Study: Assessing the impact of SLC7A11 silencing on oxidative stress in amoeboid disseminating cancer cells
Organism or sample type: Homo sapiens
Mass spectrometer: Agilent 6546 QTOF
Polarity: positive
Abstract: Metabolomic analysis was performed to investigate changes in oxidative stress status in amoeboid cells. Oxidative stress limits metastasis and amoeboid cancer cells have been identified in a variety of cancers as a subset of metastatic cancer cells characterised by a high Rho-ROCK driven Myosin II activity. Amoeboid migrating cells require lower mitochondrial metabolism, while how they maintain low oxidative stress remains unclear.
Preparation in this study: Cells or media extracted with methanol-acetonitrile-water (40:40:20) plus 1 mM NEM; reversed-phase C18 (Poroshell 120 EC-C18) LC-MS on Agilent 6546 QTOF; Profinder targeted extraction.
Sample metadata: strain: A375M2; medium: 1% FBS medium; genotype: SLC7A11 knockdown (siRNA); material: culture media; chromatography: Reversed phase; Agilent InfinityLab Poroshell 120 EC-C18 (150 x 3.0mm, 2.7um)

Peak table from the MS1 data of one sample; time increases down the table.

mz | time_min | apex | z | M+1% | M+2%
120.052 | 7.89 | 6.0e3 | - | - | -
339.123 | 7.91 | 1.7e4 | - | - | -
506.113 | 7.91 | 1.1e4 | 1 | 24 | -
390.130 | 7.91 | 1.0e4 | - | - | -
320.078 | 7.91 | 9.8e3 | - | - | -
593.089 | 7.91 | 9.5e3 | - | - | -
531.084 | 7.91 | 6.4e3 | - | - | -
577.124 | 7.93 | 3.8e4 | 1 | 21 | -
512.127 | 7.93 | 1.5e4 | - | - | -
148.074 | 7.93 | 1.3e4 | - | - | -
106.064 | 7.93 | 1.1e4 | - | - | -
556.170 | 7.93 | 1.0e4 | - | - | -
200.090 | 7.93 | 8.6e3 | - | - | -
599.105 | 7.93 | 8.1e3 | - | - | -
192.031 | 7.93 | 7.6e3 | - | - | -
417.942 | 7.93 | 7.3e3 | - | - | -
129.044 | 7.93 | 6.1e3 | - | - | -
204.032 | 7.94 | 3.8e4 | 1 | 16 | -
518.209 | 7.94 | 2.6e4 | 1 | 40 | 20
397.109 | 7.94 | 2.3e4 | - | - | -
104.048 | 7.94 | 2.2e4 | - | - | -
353.132 | 7.94 | 2.2e4 | 1 | 34 | 22
101.038 | 7.94 | 2.2e4 | - | - | -
117.056 | 7.94 | 2.2e4 | - | - | -
391.091 | 7.94 | 2.2e4 | 1 | 18 | -
401.976 | 7.94 | 1.9e4 | 1 | 21 | -
204.040 | 7.94 | 1.7e4 | - | - | -
567.052 | 7.94 | 1.6e4 | 1 | 30 | -
556.164 | 7.94 | 1.5e4 | 1 | 33 | -
242.915 | 7.94 | 1.3e4 | - | - | -
584.167 | 7.94 | 1.1e4 | - | - | -
353.145 | 7.94 | 1.0e4 | - | - | -
545.072 | 7.94 | 9.8e3 | - | - | -
589.034 | 7.94 | 9.7e3 | 1 | 49 | -
190.016 | 7.94 | 9.5e3 | - | - | -
611.016 | 7.94 | 9.5e3 | 1 | 39 | -
423.958 | 7.94 | 8.6e3 | - | - | -
429.974 | 7.94 | 8.5e3 | - | - | -
540.192 | 7.94 | 8.4e3 | 1 | 46 | -
572.135 | 7.94 | 7.9e3 | - | - | -
385.998 | 7.94 | 7.3e3 | - | - | -
375.114 | 7.94 | 6.7e3 | - | - | -
456.824 | 7.94 | 6.6e3 | - | - | -
231.072 | 7.94 | 6.5e3 | - | - | -
562.172 | 7.94 | 6.5e3 | - | - | -
122.094 | 7.94 | 6.3e3 | - | - | -
583.018 | 7.94 | 6.3e3 | - | - | -
599.920 | 7.94 | 6.2e3 | - | - | -
798.078 | 7.94 | 6.2e3 | - | - | -
283.070 | 7.96 | 2.7e4 | 1 | 21 | -
220.933 | 7.96 | 2.2e4 | - | - | -
445.122 | 7.96 | 1.3e4 | - | - | -
414.077 | 7.96 | 9.2e3 | - | - | -
234.059 | 7.96 | 7.8e3 | - | - | -
420.090 | 7.96 | 7.5e3 | - | - | -
577.936 | 7.96 | 7.2e3 | - | - | -
202.923 | 7.96 | 5.8e3 | - | - | -
483.188 | 7.98 | 3.4e4 | - | - | -
198.951 | 7.98 | 2.4e4 | - | - | -
407.163 | 7.98 | 2.0e4 | - | - | -
456.006 | 7.98 | 1.9e4 | - | - | -
869.197 | 7.98 | 8.5e3 | - | - | -
113.058 | 7.98 | 7.9e3 | - | - | -
440.040 | 7.98 | 7.6e3 | - | - | -
320.119 | 7.98 | 7.1e3 | - | - | -
258.072 | 7.99 | 3.6e4 | - | - | -
128.001 | 7.99 | 1.8e4 | - | - | -
142.085 | 7.99 | 1.6e4 | - | - | -
224.087 | 7.99 | 1.5e4 | - | - | -
160.095 | 7.99 | 1.4e4 | - | - | -
653.134 | 7.99 | 1.3e4 | - | - | -
116.033 | 7.99 | 1.3e4 | - | - | -
418.048 | 7.99 | 1.0e4 | - | - | -
609.987 | 7.99 | 8.5e3 | - | - | -
675.111 | 7.99 | 7.1e3 | - | - | -
156.101 | 7.99 | 6.7e3 | - | - | -
710.073 | 8.01 | 3.9e4 | 1 | 18 | -
261.088 | 8.01 | 3.5e4 | 1 | 19 | -
753.219 | 8.01 | 2.5e4 | 1 | 31 | -
150.076 | 8.01 | 1.7e4 | - | - | -
377.130 | 8.01 | 1.4e4 | 1 | 28 | -
716.087 | 8.01 | 1.4e4 | - | - | -
296.132 | 8.01 | 1.1e4 | - | - | -
411.220 | 8.01 | 9.8e3 | - | - | -
355.083 | 8.01 | 8.3e3 | - | - | -
951.160 | 8.01 | 6.6e3 | - | - | -
737.241 | 8.01 | 6.5e3 | - | - | -
738.070 | 8.01 | 6.1e3 | - | - | -
198.939 | 8.01 | 5.8e3 | - | - | -
847.217 | 8.03 | 3.0e4 | 1 | 34 | 25
158.959 | 8.03 | 2.6e4 | - | - | -
991.321 | 8.03 | 2.5e4 | - | - | -
540.126 | 8.03 | 2.5e4 | - | - | -
376.143 | 8.03 | 2.3e4 | 1 | 22 | -
118.919 | 8.03 | 2.2e4 | - | - | -
517.144 | 8.03 | 1.9e4 | - | - | -
350.095 | 8.03 | 1.6e4 | - | - | -
1013.300 | 8.03 | 1.5e4 | - | - | -
424.112 | 8.03 | 1.4e4 | - | - | -
694.103 | 8.03 | 1.3e4 | - | - | -
732.053 | 8.03 | 1.3e4 | - | - | -
176.970 | 8.03 | 1.1e4 | - | - | -
658.215 | 8.03 | 9.0e3 | - | - | -
471.972 | 8.03 | 8.8e3 | - | - | -
886.036 | 8.03 | 7.6e3 | - | - | -
366.119 | 8.03 | 7.4e3 | - | - | -
452.134 | 8.03 | 6.9e3 | - | - | -
748.018 | 8.03 | 6.6e3 | - | - | -
180.929 | 8.03 | 5.7e3 | - | - | -
490.111 | 8.04 | 3.3e4 | 1 | 20 | -
110.059 | 8.04 | 3.2e4 | - | - | -
339.087 | 8.04 | 2.6e4 | - | - | -
262.040 | 8.04 | 2.5e4 | - | - | -
114.090 | 8.04 | 2.1e4 | - | - | -
101.070 | 8.04 | 2.1e4 | - | - | -
181.095 | 8.04 | 1.7e4 | - | - | -
233.057 | 8.04 | 1.4e4 | - | - | -
211.386 | 8.04 | 1.2e4 | - | - | -
110.095 | 8.04 | 1.2e4 | - | - | -
141.101 | 8.04 | 1.2e4 | - | - | -
115.086 | 8.04 | 1.0e4 | - | - | -
907.243 | 8.04 | 1.0e4 | - | - | -
193.132 | 8.04 | 1.0e4 | - | - | -
562.108 | 8.04 | 8.0e3 | - | - | -
454.125 | 8.04 | 7.4e3 | - | - | -
479.152 | 8.04 | 6.6e3 | - | - | -
478.153 | 8.06 | 3.9e4 | 1 | 16 | -
354.163 | 8.06 | 3.2e4 | 1 | 26 | -
170.116 | 8.06 | 2.1e4 | - | - | -
383.189 | 8.06 | 1.4e4 | - | - | -
433.135 | 8.08 | 2.8e4 | 1 | 36 | -
277.116 | 8.08 | 1.6e4 | - | - | -
127.061 | 8.08 | 1.6e4 | - | - | -
260.089 | 8.08 | 1.6e4 | - | - | -
313.082 | 8.08 | 1.4e4 | - | - | -
239.082 | 8.08 | 1.2e4 | - | - | -
436.387 | 8.08 | 1.0e4 | - | - | -
199.069 | 8.08 | 1.0e4 | - | - | -
436.412 | 8.08 | 9.5e3 | - | - | -
142.031 | 8.08 | 8.7e3 | - | - | -
421.109 | 8.08 | 6.8e3 | - | - | -
1306.903 | 8.09 | 2.0e4 | - | - | -
247.073 | 8.13 | 1.4e4 | 1 | 14 | 11
376.114 | 8.14 | 3.2e4 | - | - | -
438.180 | 8.16 | 1.8e4 | 1 | 18 | -
268.080 | 8.16 | 1.1e4 | - | - | -
1307.902 | 8.16 | 1.1e4 | - | - | -
436.489 | 8.16 | 6.4e3 | - | - | -
156.010 | 8.16 | 6.0e3 | - | - | -
259.105 | 8.18 | 1.1e4 | - | - | -
135.054 | 8.18 | 7.4e3 | - | - | -
295.072 | 8.18 | 7.0e3 | - | - | -
1526.462 | 8.18 | 6.2e3 | 1 | 34 | -
267.090 | 8.28 | 8.3e3 | - | - | -
1523.968 | 8.31 | 2.8e4 | 2 | 111 | -
1305.401 | 8.31 | 7.4e3 | - | - | -
1525.508 | 8.31 | 5.9e3 | 1 | 57 | -
289.087 | 8.33 | 4.1e4 | - | - | -
130.049 | 8.33 | 3.0e4 | - | - | -
202.051 | 8.33 | 2.2e4 | - | - | -
230.046 | 8.33 | 1.3e4 | - | - | -
289.069 | 8.33 | 9.8e3 | - | - | -
202.081 | 8.33 | 7.6e3 | - | - | -
261.073 | 8.33 | 7.5e3 | - | - | -
418.370 | 8.34 | 3.3e4 | 1 | 16 | -
186.057 | 8.34 | 3.1e4 | 1 | 16 | 11
184.041 | 8.34 | 2.1e4 | - | - | -
131.037 | 8.34 | 1.1e4 | - | - | -
203.072 | 8.34 | 1.1e4 | - | - | -
1344.348 | 8.34 | 1.1e4 | 1 | 48 | -
1328.380 | 8.34 | 1.0e4 | 1 | 49 | 24
304.093 | 8.34 | 7.7e3 | - | - | -
262.076 | 8.34 | 6.3e3 | - | - | -
909.217 | 8.36 | 2.7e4 | 1 | 43 | 26
853.260 | 8.36 | 2.3e4 | 1 | 38 | 20
1288.391 | 8.36 | 2.0e4 | 1 | 42 | 30
1047.233 | 8.36 | 1.6e4 | 1 | 43 | -
1000.312 | 8.36 | 1.3e4 | 1 | 44 | -
139.031 | 8.36 | 1.2e4 | - | - | -
1482.366 | 8.36 | 8.8e3 | 1 | 76 | 49
418.568 | 8.36 | 7.4e3 | 3 | 67 | -
418.547 | 8.36 | 6.5e3 | 3 | 49 | -
418.576 | 8.36 | 6.0e3 | 3 | 74 | -
310.105 | 8.36 | 5.9e3 | - | - | -
259.094 | 8.38 | 3.5e4 | - | - | -
420.236 | 8.38 | 2.7e4 | - | - | -
135.054 | 8.38 | 2.7e4 | - | - | -
266.093 | 8.38 | 1.7e4 | - | - | -
1085.179 | 8.38 | 1.5e4 | 1 | 29 | -
160.041 | 8.38 | 1.5e4 | - | - | -
418.446 | 8.38 | 1.1e4 | 3 | 39 | -
129.065 | 8.38 | 1.1e4 | - | - | -
418.471 | 8.38 | 1.0e4 | 3 | 44 | -
141.047 | 8.38 | 9.6e3 | - | - | -
418.563 | 8.38 | 8.4e3 | 3 | 59 | -
418.521 | 8.38 | 8.3e3 | 3 | 67 | -
418.494 | 8.38 | 8.2e3 | 3 | 50 | -
215.047 | 8.38 | 8.1e3 | - | - | -
894.270 | 8.38 | 7.6e3 | - | - | -
1069.209 | 8.38 | 7.5e3 | - | - | -
1310.370 | 8.38 | 6.9e3 | - | - | -
1050.298 | 8.38 | 5.6e3 | - | - | -
261.128 | 8.39 | 3.5e4 | 1 | 14 | -
185.036 | 8.39 | 3.3e4 | 1 | 14 | -
615.167 | 8.39 | 3.2e4 | 1 | 25 | 12
187.052 | 8.39 | 1.8e4 | - | - | -
293.081 | 8.39 | 1.7e4 | 1 | 17 | -
327.152 | 8.39 | 1.6e4 | - | - | -
835.249 | 8.39 | 1.5e4 | 1 | 32 | -
418.397 | 8.39 | 1.5e4 | 3 | 39 | -
1029.222 | 8.39 | 1.0e4 | 1 | 37 | -
418.422 | 8.39 | 1.0e4 | 2 | 39 | -
457.119 | 8.39 | 8.8e3 | - | - | -
1067.170 | 8.39 | 8.4e3 | - | - | -
155.080 | 8.39 | 7.0e3 | - | - | -
876.241 | 8.39 | 6.7e3 | - | - | -
897.221 | 8.39 | 6.0e3 | - | - | -
416.125 | 8.39 | 6.0e3 | - | - | -
636.061 | 8.39 | 5.8e3 | - | - | -
456.076 | 8.41 | 1.8e4 | 1 | 23 | -
632.037 | 8.41 | 1.7e4 | - | - | -
587.161 | 8.41 | 1.5e4 | 1 | 32 | -
891.207 | 8.41 | 1.2e4 | 1 | 42 | -
281.097 | 8.41 | 1.0e4 | - | - | -
281.076 | 8.41 | 8.7e3 | - | - | -
462.091 | 8.41 | 8.2e3 | - | - | -
737.124 | 8.41 | 7.7e3 | - | - | -
418.700 | 8.41 | 6.5e3 | - | - | -
1051.202 | 8.41 | 5.7e3 | - | - | -
650.048 | 8.43 | 4.0e4 | 1 | 22 | 10
100.111 | 8.43 | 1.1e4 | - | - | -
169.132 | 8.43 | 9.3e3 | - | - | -
142.085 | 8.43 | 7.2e3 | - | - | -
547.169 | 8.43 | 6.9e3 | - | - | -
496.164 | 8.43 | 6.2e3 | - | - | -
297.139 | 8.44 | 2.8e4 | 1 | 16 | -
229.153 | 8.44 | 2.6e4 | - | - | -
275.158 | 8.44 | 9.5e3 | - | - | -
144.101 | 8.44 | 9.2e3 | - | - | -
188.090 | 8.44 | 8.8e3 | - | - | -
859.264 | 8.44 | 7.1e3 | - | - | -
215.137 | 8.44 | 6.7e3 | - | - | -
877.274 | 8.46 | 3.3e4 | 1 | 37 | 16
628.687 | 8.46 | 1.5e4 | - | - | -
915.225 | 8.46 | 1.3e4 | 1 | 34 | -
379.194 | 8.46 | 1.0e4 | - | - | -
397.205 | 8.46 | 1.0e4 | - | - | -
107.048 | 8.46 | 8.5e3 | - | - | -
687.995 | 8.46 | 7.3e3 | - | - | -
1091.186 | 8.46 | 7.1e3 | 1 | 49 | -
496.067 | 8.46 | 6.2e3 | - | - | -
883.279 | 8.48 | 4.1e4 | 1 | 49 | 15
480.098 | 8.48 | 2.8e4 | 1 | 24 | 11
628.021 | 8.48 | 2.8e4 | 3 | 111 | -
177.062 | 8.48 | 2.7e4 | - | - | -
905.259 | 8.48 | 1.8e4 | 1 | 53 | -
635.348 | 8.48 | 1.7e4 | 3 | 94 | -
125.539 | 8.48 | 1.3e4 | - | - | -
899.254 | 8.48 | 1.2e4 | 1 | 40 | -
119.035 | 8.48 | 9.4e3 | - | - | -
921.229 | 8.48 | 9.2e3 | 1 | 53 | -
242.098 | 8.48 | 9.2e3 | - | - | -
132.042 | 8.48 | 7.8e3 | - | - | -
108.055 | 8.48 | 7.2e3 | - | - | -
267.094 | 8.48 | 7.2e3 | - | - | -
640.078 | 8.48 | 7.0e3 | 1 | 45 | 50
601.835 | 8.48 | 6.5e3 | - | - | -
250.069 | 8.48 | 6.3e3 | - | - | -
662.068 | 8.48 | 5.9e3 | - | - | -
209.127 | 8.49 | 3.7e4 | 1 | 16 | -
656.055 | 8.49 | 2.7e4 | 1 | 27 | 12
277.113 | 8.49 | 2.4e4 | - | - | -
106.039 | 8.49 | 2.0e4 | - | - | -
306.189 | 8.49 | 1.4e4 | - | - | -
329.079 | 8.49 | 1.3e4 | - | - | -
140.001 | 8.49 | 1.2e4 | - | - | -
290.100 | 8.49 | 1.0e4 | - | - | -
832.016 | 8.49 | 9.6e3 | - | - | -
486.106 | 8.49 | 9.6e3 | - | - | -
269.111 | 8.49 | 9.0e3 | - | - | -
195.111 | 8.49 | 8.5e3 | - | - | -
1097.191 | 8.49 | 7.7e3 | 1 | 55 | -
363.113 | 8.49 | 7.3e3 | - | - | -
477.013 | 8.49 | 6.7e3 | - | - | -
146.080 | 8.49 | 6.6e3 | - | - | -
105.044 | 8.49 | 6.5e3 | - | - | -
349.136 | 8.49 | 6.3e3 | - | - | -
317.073 | 8.49 | 6.1e3 | - | - | -
218.065 | 8.49 | 5.9e3 | - | - | -
103.053 | 8.51 | 2.8e4 | 1 | 14 | -
293.108 | 8.51 | 1.5e4 | - | - | -
148.049 | 8.51 | 1.2e4 | - | - | -
480.164 | 8.51 | 1.1e4 | - | - | -
178.070 | 8.51 | 8.4e3 | - | - | -
678.037 | 8.51 | 7.5e3 | - | - | -
450.154 | 8.51 | 7.3e3 | - | - | -
121.990 | 8.51 | 6.5e3 | - | - | -
869.966 | 8.51 | 5.8e3 | - | - | -
173.079 | 8.53 | 2.4e4 | 1 | 13 | -
672.028 | 8.53 | 1.3e4 | 1 | 22 | -
323.132 | 8.53 | 9.7e3 | - | - | -
345.114 | 8.54 | 1.2e4 | - | - | -
214.926 | 8.54 | 1.1e4 | - | - | -
374.139 | 8.54 | 9.7e3 | - | - | -
196.915 | 8.54 | 9.5e3 | - | - | -
211.152 | 8.54 | 9.5e3 | - | - | -
218.938 | 8.54 | 8.8e3 | - | - | -
293.042 | 8.54 | 8.2e3 | - | - | -
694.007 | 8.54 | 6.6e3 | - | - | -
300.164 | 8.54 | 5.8e3 | - | - | -
116.069 | 8.56 | 1.9e4 | - | - | -
197.988 | 8.56 | 1.4e4 | - | - | -
469.004 | 8.56 | 7.7e3 | - | - | -
299.059 | 8.56 | 6.4e3 | - | - | -
491.131 | 8.58 | 2.6e4 | 1 | 21 | -
275.105 | 8.58 | 1.7e4 | - | - | -
140.949 | 8.58 | 9.9e3 | - | - | -
218.888 | 8.58 | 8.4e3 | - | - | -
826.008 | 8.58 | 7.6e3 | 1 | 29 | -
181.095 | 8.58 | 7.5e3 | - | - | -
130.064 | 8.58 | 7.0e3 | - | - | -
212.072 | 8.59 | 3.6e4 | 1 | 18 | 8
209.090 | 8.59 | 3.1e4 | 1 | 15 | -
236.898 | 8.59 | 2.8e4 | - | - | -
297.086 | 8.59 | 1.4e4 | 1 | 14 | -
349.107 | 8.59 | 1.1e4 | - | - | -
298.868 | 8.59 | 9.8e3 | - | - | -
333.149 | 8.59 | 7.8e3 | - | - | -
246.932 | 8.59 | 6.8e3 | - | - | -
109.942 | 8.59 | 6.4e3 | - | - | -
510.187 | 8.59 | 6.1e3 | - | - | -
246.045 | 8.59 | 5.8e3 | - | - | -
891.235 | 8.61 | 3.3e4 | 1 | 40 | -
255.095 | 8.61 | 2.9e4 | 1 | 15 | -
615.167 | 8.61 | 2.4e4 | 1 | 24 | 15
454.105 | 8.61 | 2.3e4 | 2 | 43 | -
341.092 | 8.61 | 2.2e4 | 2 | 31 | -
124.075 | 8.61 | 1.6e4 | - | - | -
198.939 | 8.61 | 1.5e4 | - | - | -
361.134 | 8.61 | 1.3e4 | - | - | -
261.142 | 8.61 | 1.2e4 | - | - | -
132.101 | 8.61 | 1.2e4 | - | - | -
143.080 | 8.61 | 1.0e4 | - | - | -
420.184 | 8.61 | 9.0e3 | - | - | -
907.201 | 8.61 | 7.6e3 | 1 | 42 | -
170.080 | 8.61 | 7.5e3 | - | - | -
110.059 | 8.61 | 7.4e3 | - | - | -
156.064 | 8.61 | 7.3e3 | - | - | -
361.078 | 8.61 | 6.6e3 | - | - | -
279.684 | 8.61 | 6.6e3 | - | - | -
1083.161 | 8.61 | 6.1e3 | 1 | 49 | -
765.562 | 8.61 | 5.9e3 | - | - | -
156.079 | 8.63 | 2.6e4 | - | - | -
586.102 | 8.63 | 2.1e4 | 1 | 22 | -
202.084 | 8.63 | 2.1e4 | - | - | -
102.925 | 8.63 | 2.0e4 | - | - | -
428.826 | 8.63 | 1.5e4 | - | - | -
585.370 | 8.63 | 1.4e4 | - | - | -
435.632 | 8.63 | 1.2e4 | - | - | -
468.111 | 8.63 | 1.0e4 | - | - | -
244.116 | 8.63 | 6.5e3 | - | - | -
249.155 | 8.64 | 2.2e4 | - | - | -
116.940 | 8.64 | 2.1e4 | - | - | -
176.970 | 8.64 | 2.1e4 | - | - | -
180.928 | 8.64 | 1.4e4 | - | - | -
524.153 | 8.66 | 6.9e3 | - | - | -
258.880 | 8.66 | 6.1e3 | - | - | -
252.863 | 8.69 | 1.0e4 | - | - | -
434.841 | 8.69 | 8.5e3 | - | - | -
455.941 | 8.69 | 6.7e3 | - | - | -
680.098 | 8.69 | 6.2e3 | - | - | -
220.933 | 8.71 | 3.0e4 | - | - | -
284.008 | 8.71 | 2.8e4 | 2 | 21 | -
109.012 | 8.71 | 2.6e4 | - | - | -
631.158 | 8.71 | 2.2e4 | 1 | 28 | 10
152.054 | 8.71 | 1.8e4 | 1 | 18 | 23
377.993 | 8.71 | 1.3e4 | 1 | 25 | -
122.044 | 8.71 | 1.3e4 | - | - | -
242.915 | 8.71 | 1.2e4 | - | - | -
276.019 | 8.71 | 1.2e4 | - | - | -
150.039 | 8.71 | 1.2e4 | - | - | -
164.088 | 8.71 | 1.0e4 | - | - | -
615.180 | 8.71 | 1.0e4 | 1 | 51 | 28
585.897 | 8.71 | 9.4e3 | - | - | -
202.923 | 8.71 | 9.1e3 | - | - | -
258.003 | 8.71 | 8.6e3 | - | - | -
138.021 | 8.71 | 8.6e3 | - | - | -
604.143 | 8.71 | 8.5e3 | - | - | -
124.060 | 8.71 | 8.4e3 | - | - | -
122.027 | 8.71 | 8.1e3 | - | - | -
461.957 | 8.71 | 7.7e3 | - | - | -
502.083 | 8.71 | 7.3e3 | - | - | -
613.012 | 8.71 | 6.9e3 | - | - | -
569.932 | 8.71 | 6.7e3 | - | - | -
409.938 | 8.71 | 6.4e3 | - | - | -
845.066 | 8.71 | 6.4e3 | - | - | -
154.070 | 8.71 | 6.2e3 | - | - | -
310.018 | 8.71 | 6.1e3 | - | - | -
847.990 | 8.71 | 5.7e3 | - | - | -
399.104 | 8.73 | 3.7e4 | - | - | -
